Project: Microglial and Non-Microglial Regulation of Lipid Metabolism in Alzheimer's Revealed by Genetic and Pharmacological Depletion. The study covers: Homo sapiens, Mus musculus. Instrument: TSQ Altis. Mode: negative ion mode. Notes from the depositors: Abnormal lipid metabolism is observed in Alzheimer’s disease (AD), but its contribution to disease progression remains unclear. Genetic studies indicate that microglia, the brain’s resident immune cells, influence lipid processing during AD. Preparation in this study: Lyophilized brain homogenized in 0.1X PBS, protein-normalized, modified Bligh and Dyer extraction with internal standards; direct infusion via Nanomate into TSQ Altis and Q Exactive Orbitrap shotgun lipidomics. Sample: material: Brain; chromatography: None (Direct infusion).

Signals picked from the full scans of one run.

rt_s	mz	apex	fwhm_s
47	641.7	5.7e4	21
47	626.2	5.4e4	10
47	969.6	5.0e4	19
47	981.8	3.2e4	10
48	684.0	1.0e5	8
48	949.9	4.6e4	26
49	760.8	8.8e4	13
49	676.4	8.2e4	5
49	724.9	7.5e4	5
49	946.2	6.0e4	7
49	643.7	5.4e4	18
49	909.5	4.2e4	12
49	712.1	3.9e4	9
49	929.1	3.5e4	7
50	742.2	9.1e4	15
50	689.0	6.5e4	12
50	872.4	6.3e4	8
50	715.5	6.1e4	9
50	894.6	4.4e4	22
50	963.8	3.9e4	13
51	731.1	9.0e4	11
51	811.1	8.6e4	9
51	859.4	7.0e4	11
51	984.0	5.5e4	13
51	989.3	3.9e4	6
51	833.7	1.4e5	9
51	714.1	7.5e4	14
51	870.9	5.8e4	7
51	932.8	4.8e4	12
51	941.0	3.8e4	8
52	754.5	1.2e5	17
52	816.2	9.0e4	8
52	661.6	7.0e4	13
52	960.4	5.7e4	6
52	907.2	4.9e4	10
53	784.1	1.0e5	18
53	860.8	6.1e4	19
53	615.3	5.6e4	6
53	641.1	5.2e4	11
53	672.7	5.1e4	6
